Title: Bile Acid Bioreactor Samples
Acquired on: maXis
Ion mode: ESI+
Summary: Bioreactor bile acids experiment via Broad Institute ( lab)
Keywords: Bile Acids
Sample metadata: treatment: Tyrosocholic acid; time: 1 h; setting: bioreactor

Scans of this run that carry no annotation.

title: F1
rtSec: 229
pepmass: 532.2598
mz: [120.083, 144.070, 146.028, 147.080, 155.082, 171.147, 183.151, 187.108, 197.131, 208.084, 229.155, 230.158, 245.098, 245.132, 263.134, 268.163, 273.090, 274.152, 275.153, 284.125, 302.147, 376.228, 398.215, 399.199, 429.144, 468.239, 523.749, 532.263]
intensity: [56, 59, 69, 65, 252, 76, 125, 165, 60, 80, 999, 56, 110, 66, 120, 51, 54, 60, 96, 94, 95, 76, 51, 79, 57, 51, 56, 242]

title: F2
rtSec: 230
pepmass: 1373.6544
mz: [440.248, 553.324, 600.303, 663.319, 668.373, 694.293, 920.423, 934.415, 935.411, 1277.932, 1373.663]
intensity: [151, 40, 38, 36, 38, 35, 32, 215, 52, 32, 999]

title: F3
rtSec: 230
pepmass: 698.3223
mz: [189.088, 212.103, 217.082, 229.155, 230.158, 244.129, 288.117, 312.120, 326.210, 343.198, 440.251, 441.255, 462.232, 647.307]
intensity: [34, 74, 172, 999, 159, 50, 182, 34, 43, 36, 279, 95, 68, 34]

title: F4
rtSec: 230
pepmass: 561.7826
mz: [104.050, 133.059, 136.076, 147.074, 183.148, 185.162, 199.108, 213.086, 214.043, 217.134, 218.138, 229.157, 230.112, 231.115, 235.143, 236.148, 244.128, 245.128, 252.139, 263.141, 264.138, 337.223, 338.228, 341.189, 360.190, 365.219, 430.714, 431.215]
intensity: [55, 47, 487, 48, 77, 58, 80, 150, 49, 460, 76, 98, 999, 166, 703, 103, 57, 306, 74, 318, 54, 289, 102, 53, 146, 228, 54, 48]

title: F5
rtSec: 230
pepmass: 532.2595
mz: [129.096, 146.025, 155.081, 171.146, 184.078, 186.077, 187.109, 197.124, 198.129, 217.125, 229.155, 230.112, 230.155, 245.110, 274.119, 277.066, 331.151, 336.653, 350.139, 378.133, 397.212, 432.231, 433.217, 440.125, 510.301, 525.225, 529.676, 532.266]
intensity: [99, 70, 201, 85, 69, 66, 107, 83, 69, 75, 999, 86, 163, 109, 62, 76, 77, 66, 65, 66, 116, 62, 87, 62, 67, 64, 62, 142]

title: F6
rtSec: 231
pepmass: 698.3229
mz: [183.148, 212.105, 215.140, 217.080, 229.156, 230.112, 230.153, 231.111, 242.116, 244.127, 263.137, 288.123, 289.122, 326.199, 343.196, 440.248, 441.252, 454.191, 534.235, 575.330, 584.759, 601.248, 619.273, 621.262, 647.304, 698.314]
intensity: [39, 151, 77, 287, 999, 41, 191, 33, 44, 46, 31, 188, 75, 44, 35, 268, 107, 34, 33, 31, 30, 36, 57, 34, 41, 63]

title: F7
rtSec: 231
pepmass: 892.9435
mz: [110.030, 116.064, 148.111, 159.071, 214.087, 214.158, 229.151, 230.116, 261.155, 295.188, 302.164, 323.165, 331.163, 415.168, 428.214, 429.224, 440.254, 475.225, 554.329, 575.281, 684.358, 685.361, 808.245, 884.370, 885.416]
intensity: [54, 68, 69, 54, 69, 68, 56, 164, 70, 53, 49, 90, 59, 69, 999, 113, 71, 53, 53, 193, 55, 74, 53, 68, 48]

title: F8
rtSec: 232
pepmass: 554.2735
mz: [116.072, 133.061, 136.076, 155.081, 183.148, 213.085, 217.131, 230.114, 231.114, 232.121, 233.125, 235.144, 236.148, 240.171, 245.129, 246.130, 252.138, 261.120, 263.138, 264.145, 337.224, 338.225, 360.194, 365.219, 366.221, 400.210]
intensity: [119, 45, 130, 62, 76, 84, 68, 999, 207, 46, 39, 166, 43, 30, 112, 38, 51, 55, 72, 52, 181, 82, 65, 211, 124, 31]

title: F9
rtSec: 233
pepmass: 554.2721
mz: [116.069, 117.073, 136.076, 155.082, 156.083, 183.151, 211.142, 213.088, 217.131, 229.154, 230.113, 231.114, 235.144, 240.172, 244.130, 245.125, 263.139, 331.164, 337.224, 338.230, 342.190, 359.120, 360.190, 365.222, 366.219, 389.219, 399.191, 401.209]
intensity: [92, 38, 155, 58, 55, 60, 51, 140, 82, 54, 999, 209, 160, 48, 39, 76, 62, 38, 142, 95, 33, 36, 49, 79, 98, 33, 49, 33]

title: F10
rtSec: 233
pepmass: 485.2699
mz: [91.050, 96.049, 103.055, 111.098, 116.068, 124.116, 132.082, 134.092, 138.087, 147.071, 149.076, 153.097, 183.144, 192.063, 198.145, 201.139, 208.113, 226.119, 229.137, 230.110, 241.159, 242.159, 257.126, 259.104, 262.100, 267.048, 425.218, 475.131]
intensity: [56, 91, 98, 64, 69, 63, 568, 61, 56, 58, 61, 57, 68, 59, 63, 999, 58, 56, 235, 70, 118, 109, 109, 65, 56, 98, 56, 67]

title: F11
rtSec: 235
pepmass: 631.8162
mz: [183.150, 197.126, 213.081, 213.122, 214.128, 215.139, 227.107, 229.150, 230.114, 230.157, 231.121, 233.127, 244.129, 254.151, 257.095, 277.153, 299.136, 337.224, 340.160, 341.177, 365.221, 366.228, 401.213, 428.220, 452.198, 609.351, 610.352, 629.355]
intensity: [138, 130, 81, 283, 83, 68, 87, 183, 999, 100, 295, 120, 153, 72, 68, 135, 75, 93, 92, 71, 187, 112, 70, 68, 69, 81, 73, 160]

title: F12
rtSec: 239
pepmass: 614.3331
mz: [116.077, 120.080, 199.139, 202.119, 213.122, 215.144, 218.052, 229.155, 230.114, 239.089, 241.121, 244.130, 245.115, 252.101, 254.123, 259.152, 287.150, 288.152, 326.204, 330.203, 354.160, 388.191, 471.219, 497.294, 499.781, 500.305, 612.255, 612.353]
intensity: [84, 59, 55, 75, 91, 93, 57, 254, 443, 102, 89, 168, 100, 66, 59, 163, 999, 330, 95, 63, 56, 167, 86, 71, 56, 60, 66, 312]

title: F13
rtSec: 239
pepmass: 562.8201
mz: [118.086, 120.079, 155.082, 171.149, 172.153, 199.106, 199.143, 200.110, 217.134, 227.103, 229.152, 230.114, 244.135, 245.115, 247.125, 263.137, 289.158, 326.166, 337.220, 342.182, 343.180, 344.184, 345.189, 399.205, 455.272, 456.272, 472.290, 486.266]
intensity: [94, 96, 85, 580, 90, 356, 480, 86, 109, 935, 163, 264, 91, 646, 131, 262, 187, 140, 85, 219, 131, 999, 152, 100, 252, 100, 168, 110]

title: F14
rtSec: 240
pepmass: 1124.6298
mz: [282.147, 342.179, 344.189, 360.198, 383.221, 454.228, 472.244, 472.281, 473.245, 540.314, 583.320, 584.318, 594.311, 594.338, 595.286, 595.322, 713.384, 781.468, 782.466, 783.493, 827.423, 828.444, 881.545, 926.499, 927.499, 928.487, 928.555, 1124.635]
intensity: [21, 24, 28, 23, 22, 24, 34, 27, 29, 20, 65, 30, 24, 33, 19, 49, 20, 226, 129, 28, 27, 19, 27, 314, 146, 36, 25, 999]

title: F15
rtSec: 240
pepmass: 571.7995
mz: [118.085, 171.149, 172.154, 199.109, 199.144, 200.145, 217.139, 227.103, 228.104, 229.115, 229.153, 230.115, 231.119, 245.118, 247.129, 277.155, 292.165, 326.171, 340.695, 342.181, 344.183, 345.186, 365.220, 455.269, 474.746, 475.250, 486.273, 555.331]
intensity: [217, 677, 54, 304, 851, 78, 52, 570, 58, 73, 125, 367, 67, 117, 98, 64, 67, 128, 54, 104, 999, 161, 105, 196, 377, 234, 72, 67]

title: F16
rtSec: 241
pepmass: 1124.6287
mz: [344.183, 472.239, 473.241, 583.321, 584.326, 585.328, 653.400, 654.405, 781.462, 782.464, 783.467, 827.433, 828.434, 880.530, 926.498, 927.501, 928.504, 1124.635]
intensity: [17, 44, 13, 36, 16, 14, 26, 12, 205, 110, 25, 15, 10, 14, 309, 164, 45, 999]

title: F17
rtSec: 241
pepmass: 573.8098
mz: [118.087, 120.081, 171.149, 172.152, 199.109, 199.144, 200.148, 217.133, 227.104, 228.105, 229.117, 230.115, 245.121, 292.164, 326.170, 342.181, 344.181, 345.185, 426.215, 455.266, 456.272, 472.293, 474.746, 475.246, 475.748, 486.269, 555.334, 566.302]
intensity: [126, 60, 968, 96, 279, 764, 115, 88, 501, 74, 111, 188, 154, 82, 229, 185, 999, 205, 70, 193, 77, 104, 527, 216, 72, 68, 100, 82]

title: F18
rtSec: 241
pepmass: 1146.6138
mz: [142.056, 241.081, 245.125, 279.123, 346.141, 366.214, 376.184, 560.356, 594.320, 595.334, 596.317, 624.236, 703.355, 840.442, 913.474, 998.401, 1142.610, 1146.616]
intensity: [60, 46, 51, 51, 46, 48, 44, 44, 222, 108, 65, 47, 50, 47, 59, 44, 49, 999]

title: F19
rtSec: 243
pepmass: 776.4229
mz: [137.085, 170.087, 215.139, 219.137, 229.157, 230.112, 244.130, 245.112, 246.126, 331.162, 356.152, 400.223, 430.217, 437.194, 440.250, 482.211, 496.313, 570.277, 573.291, 580.860, 583.325, 608.353, 626.364, 707.407, 725.416, 726.421, 774.361, 774.429]
intensity: [40, 46, 105, 44, 83, 78, 63, 999, 80, 143, 47, 40, 57, 58, 50, 41, 67, 40, 64, 44, 144, 78, 77, 112, 290, 106, 46, 80]

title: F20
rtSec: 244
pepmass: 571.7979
mz: [118.087, 171.149, 172.154, 183.147, 197.128, 199.109, 199.145, 215.136, 227.102, 229.117, 229.155, 230.113, 231.128, 245.113, 248.133, 254.151, 287.136, 326.171, 338.151, 344.179, 345.154, 345.184, 365.209, 399.204, 426.229, 455.269, 472.299, 475.246]
intensity: [235, 503, 109, 77, 75, 278, 571, 86, 554, 111, 204, 569, 94, 132, 76, 73, 73, 166, 87, 999, 80, 251, 104, 93, 78, 311, 113, 200]

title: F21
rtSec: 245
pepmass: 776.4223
mz: [229.157, 230.109, 244.132, 245.114, 246.116, 297.199, 331.162, 344.179, 373.166, 395.269, 583.324, 626.352, 707.408, 708.397, 725.421, 726.427, 727.424]
intensity: [57, 85, 34, 999, 109, 31, 59, 64, 45, 67, 109, 84, 99, 47, 320, 131, 54]

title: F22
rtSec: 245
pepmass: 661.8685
mz: [84.043, 86.095, 116.072, 171.117, 217.134, 229.162, 230.111, 242.150, 244.136, 245.112, 246.112, 246.149, 299.170, 355.123, 355.169, 365.211, 373.171, 397.239, 398.244, 401.239, 455.268, 478.295, 496.301, 555.317, 583.321, 584.318]
intensity: [31, 41, 35, 31, 47, 67, 141, 30, 38, 999, 86, 33, 53, 37, 31, 46, 32, 53, 37, 32, 32, 31, 99, 41, 181, 43]

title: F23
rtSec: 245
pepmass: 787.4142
mz: [116.072, 169.043, 213.131, 215.138, 228.124, 229.160, 230.112, 234.108, 244.136, 245.113, 246.120, 290.111, 326.211, 331.159, 332.159, 342.139, 344.184, 440.244, 500.281, 576.294, 583.319, 604.450, 641.246, 644.014, 707.407, 725.417, 726.420, 727.421]
intensity: [52, 54, 55, 57, 76, 142, 473, 51, 75, 999, 150, 67, 73, 63, 65, 60, 99, 54, 54, 57, 77, 52, 57, 66, 132, 235, 126, 56]

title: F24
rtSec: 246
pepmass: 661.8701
mz: [101.070, 229.151, 230.116, 245.112, 246.118, 355.164, 397.243, 496.310, 497.311, 583.321, 584.325]
intensity: [33, 48, 41, 999, 118, 33, 55, 94, 43, 114, 38]

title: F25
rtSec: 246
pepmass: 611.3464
mz: [101.072, 148.048, 197.127, 201.125, 225.128, 227.105, 245.113, 246.120, 247.113, 295.189, 296.197, 342.181, 344.184, 367.271, 395.264, 439.204, 490.309, 492.316, 583.318, 584.323]
intensity: [44, 47, 101, 55, 32, 44, 999, 57, 57, 53, 114, 103, 56, 66, 52, 32, 39, 57, 124, 32]

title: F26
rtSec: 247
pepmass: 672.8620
mz: [133.065, 199.110, 200.144, 213.086, 213.158, 229.153, 230.115, 245.112, 246.114, 298.174, 326.208, 341.181, 342.174, 344.174, 365.222, 373.196, 383.239, 397.241, 398.245, 455.259, 473.275, 474.279, 478.309, 496.310, 512.271, 583.331, 584.329, 610.352]
intensity: [47, 88, 70, 51, 49, 137, 80, 999, 132, 114, 44, 79, 44, 51, 67, 49, 74, 108, 50, 55, 290, 212, 45, 70, 47, 66, 45, 46]

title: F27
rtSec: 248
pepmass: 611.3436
mz: [101.070, 116.072, 167.080, 169.137, 197.128, 209.095, 215.137, 227.103, 229.123, 229.156, 230.110, 242.153, 244.123, 245.115, 246.114, 247.119, 287.146, 296.197, 342.179, 344.183, 356.141, 366.230, 395.265, 455.272, 492.317, 583.323, 608.307, 611.351]
intensity: [64, 44, 38, 60, 73, 52, 37, 38, 34, 90, 45, 93, 47, 999, 112, 40, 71, 174, 54, 35, 47, 37, 74, 73, 71, 144, 34, 37]

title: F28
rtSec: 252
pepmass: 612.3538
mz: [101.073, 171.151, 197.130, 199.107, 199.145, 200.150, 227.103, 228.105, 229.118, 229.154, 242.148, 245.112, 253.191, 259.158, 287.146, 298.215, 342.178, 344.181, 345.185, 396.275, 441.260, 455.266, 456.272, 472.294, 555.329, 566.284, 583.326, 584.321]
intensity: [50, 214, 48, 202, 999, 125, 304, 104, 107, 62, 54, 338, 65, 49, 78, 169, 79, 859, 183, 48, 47, 127, 49, 47, 107, 47, 274, 98]

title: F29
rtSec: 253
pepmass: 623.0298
mz: [125.992, 199.144, 269.938, 287.947, 289.944, 291.939, 311.948, 331.953, 351.958, 393.971, 411.982, 413.976, 415.973, 455.987, 457.982, 475.994, 477.988, 478.993, 540.006, 541.010, 558.017, 623.031]
intensity: [39, 44, 47, 37, 41, 40, 40, 65, 81, 176, 38, 120, 110, 186, 51, 172, 378, 43, 951, 145, 306, 999]

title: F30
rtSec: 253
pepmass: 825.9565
mz: [215.141, 227.105, 229.114, 229.152, 230.112, 244.130, 331.173, 344.182, 345.188, 395.268, 440.255, 472.236, 473.246, 527.279, 579.353, 583.330, 584.320, 598.357, 626.348, 627.364, 697.425, 707.410, 708.420, 725.422, 726.424, 727.420, 796.419, 809.414]
intensity: [121, 183, 102, 74, 70, 144, 145, 999, 302, 61, 74, 64, 99, 159, 62, 122, 117, 62, 133, 62, 86, 235, 124, 998, 570, 160, 64, 82]

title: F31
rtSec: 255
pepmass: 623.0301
mz: [269.935, 287.945, 289.944, 290.929, 291.939, 331.953, 333.952, 351.958, 353.952, 354.940, 373.966, 393.970, 395.970, 413.977, 415.973, 455.988, 457.984, 475.993, 477.990, 478.979, 496.001, 540.006, 541.007, 558.015, 623.031]
intensity: [43, 38, 49, 39, 34, 88, 35, 92, 48, 35, 39, 183, 44, 121, 132, 183, 51, 203, 400, 51, 39, 999, 139, 311, 906]

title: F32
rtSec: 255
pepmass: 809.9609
mz: [116.068, 204.085, 213.127, 229.148, 231.116, 245.112, 263.138, 316.181, 360.192, 361.192, 372.160, 459.253, 504.125, 622.020, 808.431]
intensity: [52, 58, 56, 118, 64, 105, 63, 57, 999, 243, 51, 57, 68, 56, 86]

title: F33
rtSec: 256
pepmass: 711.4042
mz: [199.107, 227.105, 228.104, 229.111, 245.117, 326.169, 344.182, 345.185, 346.196, 397.239, 455.212, 455.261, 456.262, 472.231, 472.298, 496.315, 497.314, 583.322]
intensity: [41, 251, 38, 41, 36, 35, 999, 132, 35, 84, 40, 45, 30, 36, 32, 157, 68, 110]

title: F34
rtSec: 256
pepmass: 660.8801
mz: [86.096, 120.083, 130.055, 147.073, 169.132, 197.128, 199.107, 227.104, 229.122, 229.152, 230.116, 242.142, 245.111, 247.128, 296.197, 297.205, 338.147, 342.186, 344.180, 345.187, 346.183, 395.267, 455.230, 455.283, 456.262, 472.257, 486.274, 583.324]
intensity: [67, 93, 69, 64, 96, 127, 128, 440, 71, 163, 59, 63, 144, 123, 151, 136, 64, 95, 999, 175, 65, 121, 77, 80, 63, 73, 63, 105]

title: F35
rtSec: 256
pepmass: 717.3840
mz: [186.126, 227.102, 229.158, 230.120, 242.148, 244.129, 245.113, 246.120, 263.144, 293.157, 310.135, 341.095, 344.179, 345.183, 409.208, 410.207, 456.268, 480.287, 481.286, 496.317, 508.275, 509.283, 583.318, 584.312, 602.279, 607.348, 608.343, 715.630]
intensity: [63, 54, 85, 51, 69, 147, 999, 89, 55, 53, 76, 49, 308, 104, 281, 76, 72, 65, 59, 121, 290, 130, 287, 94, 50, 222, 54, 59]

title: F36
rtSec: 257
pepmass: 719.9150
mz: [227.101, 229.160, 244.125, 245.114, 246.120, 296.196, 344.180, 345.186, 382.214, 409.210, 410.209, 455.259, 457.270, 480.271, 481.281, 496.322, 497.318, 508.277, 509.279, 510.286, 579.347, 580.342, 583.322, 584.323, 607.344, 608.345, 682.396, 683.385]
intensity: [65, 43, 78, 999, 173, 46, 170, 84, 46, 342, 33, 70, 35, 41, 40, 39, 39, 390, 160, 35, 44, 33, 341, 132, 263, 95, 43, 31]

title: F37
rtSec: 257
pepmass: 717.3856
mz: [169.135, 215.135, 227.101, 245.114, 246.115, 310.139, 342.177, 344.181, 355.160, 373.169, 381.213, 409.210, 410.214, 455.262, 480.276, 508.275, 509.280, 510.285, 583.324, 584.327, 607.346, 608.347, 682.393]
intensity: [52, 30, 32, 999, 89, 42, 54, 52, 38, 51, 133, 236, 52, 65, 69, 401, 118, 36, 328, 116, 146, 101, 49]

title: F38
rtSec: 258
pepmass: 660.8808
mz: [136.079, 169.130, 197.125, 199.108, 217.082, 227.100, 229.154, 230.116, 230.154, 245.119, 252.125, 287.107, 296.194, 297.195, 326.169, 344.181, 345.180, 395.269, 401.226, 409.208, 454.226, 472.237, 492.327, 555.311, 562.252, 583.319, 584.329, 585.328]
intensity: [63, 103, 68, 109, 73, 237, 152, 94, 101, 162, 78, 62, 102, 75, 126, 999, 202, 123, 75, 64, 78, 94, 74, 63, 80, 274, 112, 75]

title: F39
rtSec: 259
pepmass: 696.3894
mz: [116.071, 120.080, 141.109, 155.116, 173.129, 197.135, 199.108, 200.141, 227.099, 228.135, 229.157, 242.150, 245.114, 246.113, 308.196, 315.191, 342.185, 343.188, 360.193, 373.192, 395.266, 455.276, 548.042, 583.317, 584.326, 594.328, 622.034, 628.670]
intensity: [86, 72, 52, 53, 59, 62, 88, 303, 135, 192, 129, 78, 999, 110, 77, 67, 95, 119, 79, 76, 65, 74, 63, 355, 104, 54, 116, 91]

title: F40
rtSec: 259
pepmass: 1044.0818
mz: [244.132, 245.114, 246.114, 256.081, 308.195, 343.185, 344.184, 355.163, 356.150, 373.175, 374.173, 486.260, 583.322, 584.333, 684.385, 827.434, 828.434, 843.449]
intensity: [47, 999, 40, 37, 42, 47, 60, 45, 43, 122, 42, 52, 69, 73, 37, 273, 154, 38]

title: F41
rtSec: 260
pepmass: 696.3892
mz: [101.075, 120.079, 169.135, 183.118, 197.128, 200.139, 203.095, 227.099, 228.133, 229.152, 230.115, 245.113, 246.119, 248.133, 314.186, 342.185, 343.189, 360.193, 364.222, 368.704, 373.192, 404.161, 455.271, 456.266, 554.338, 583.319, 584.334, 622.031]
intensity: [44, 59, 43, 62, 41, 430, 34, 36, 144, 40, 38, 999, 122, 41, 82, 97, 41, 39, 35, 40, 71, 39, 133, 69, 36, 268, 111, 44]

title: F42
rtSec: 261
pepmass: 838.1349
mz: [131.051, 197.122, 213.117, 223.102, 227.097, 245.114, 246.115, 247.117, 342.184, 395.265, 455.273, 465.195, 486.279, 583.329, 584.315, 621.387, 636.354, 639.351, 644.009, 644.272, 653.360, 654.365, 827.447, 828.431]
intensity: [32, 38, 36, 40, 34, 999, 115, 50, 62, 43, 110, 42, 36, 192, 89, 44, 35, 48, 48, 32, 140, 58, 35, 45]

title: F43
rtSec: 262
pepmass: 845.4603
mz: [183.151, 199.107, 216.143, 217.138, 230.123, 242.150, 245.113, 246.115, 247.130, 329.173, 344.180, 359.076, 360.193, 411.228, 555.327, 583.331, 598.367, 635.342, 638.347, 639.363, 653.354, 654.368, 731.431, 781.478, 784.936, 798.710, 827.420, 828.480]
intensity: [66, 58, 54, 71, 68, 69, 999, 193, 59, 68, 54, 56, 81, 54, 79, 77, 54, 72, 139, 60, 214, 84, 57, 54, 61, 70, 99, 61]

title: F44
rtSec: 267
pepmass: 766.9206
mz: [169.132, 199.105, 227.102, 229.159, 245.111, 247.129, 310.143, 326.164, 342.191, 344.179, 345.189, 381.202, 395.252, 409.205, 410.204, 455.262, 456.270, 480.280, 481.279, 508.274, 509.278, 510.278, 583.321, 584.327, 585.331, 607.344, 608.351, 682.390]
intensity: [46, 57, 125, 46, 122, 61, 71, 49, 53, 999, 193, 99, 65, 294, 96, 49, 45, 205, 37, 758, 225, 43, 446, 143, 39, 523, 154, 56]

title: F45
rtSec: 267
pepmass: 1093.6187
mz: [205.114, 233.156, 247.115, 344.179, 345.188, 472.231, 586.235, 926.490, 927.502, 1026.587, 1040.375, 1064.686]
intensity: [64, 55, 68, 999, 80, 131, 62, 382, 164, 55, 55, 56]

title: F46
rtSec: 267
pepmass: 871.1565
mz: [177.070, 195.111, 199.104, 227.102, 228.118, 283.035, 342.184, 344.180, 345.192, 413.263, 426.234, 453.243, 455.251, 455.288, 472.244, 472.293, 549.242, 583.323, 584.320, 625.372, 637.366, 653.359, 654.357, 683.390]
intensity: [49, 50, 51, 168, 45, 51, 77, 999, 138, 56, 53, 121, 48, 48, 80, 101, 49, 219, 84, 64, 47, 421, 55, 46]

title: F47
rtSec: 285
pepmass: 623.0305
mz: [269.939, 289.945, 291.939, 331.954, 351.958, 353.954, 393.971, 413.976, 415.971, 455.987, 457.981, 475.995, 477.990, 478.985, 540.005, 541.010, 558.017, 559.018, 623.031]
intensity: [38, 48, 40, 90, 83, 47, 169, 97, 145, 162, 57, 197, 339, 50, 942, 97, 267, 41, 999]

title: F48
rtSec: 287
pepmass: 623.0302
mz: [289.944, 291.939, 331.953, 333.949, 351.958, 353.958, 393.970, 395.969, 413.977, 415.975, 455.987, 457.983, 475.996, 476.995, 477.990, 478.993, 540.006, 541.009, 558.015, 559.018, 623.032]
intensity: [56, 34, 105, 39, 67, 55, 153, 44, 128, 161, 162, 55, 204, 44, 376, 45, 999, 122, 292, 39, 967]

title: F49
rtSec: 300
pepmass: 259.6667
mz: [91.055, 92.058, 93.071, 95.045, 107.082, 119.049, 119.088, 123.049, 123.111, 129.062, 131.088, 136.076, 136.124, 142.073, 147.043, 147.117, 155.084, 156.088, 159.118, 170.118, 182.083, 183.117, 185.139, 195.118, 199.146, 210.137, 225.164, 253.198]
intensity: [236, 49, 64, 97, 59, 116, 60, 55, 53, 71, 104, 999, 55, 68, 130, 148, 68, 74, 125, 52, 105, 63, 89, 56, 84, 81, 97, 105]

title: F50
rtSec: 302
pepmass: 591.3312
mz: [136.075, 165.056, 182.082, 183.088, 227.151, 264.124, 319.243, 337.253, 338.255, 518.325, 519.329, 520.326, 536.336, 537.342, 538.340, 554.346, 555.342, 572.361]
intensity: [59, 49, 275, 63, 47, 72, 87, 390, 86, 999, 564, 64, 400, 129, 40, 130, 63, 95]

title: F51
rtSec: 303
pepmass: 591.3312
mz: [136.073, 165.052, 182.079, 209.131, 213.167, 227.143, 264.120, 319.243, 320.245, 337.250, 338.249, 413.267, 472.319, 518.326, 519.328, 520.331, 536.342, 537.345, 538.344, 554.344, 555.351, 572.368]
intensity: [41, 54, 259, 46, 31, 44, 49, 119, 81, 323, 121, 46, 31, 999, 378, 83, 373, 171, 53, 170, 47, 79]
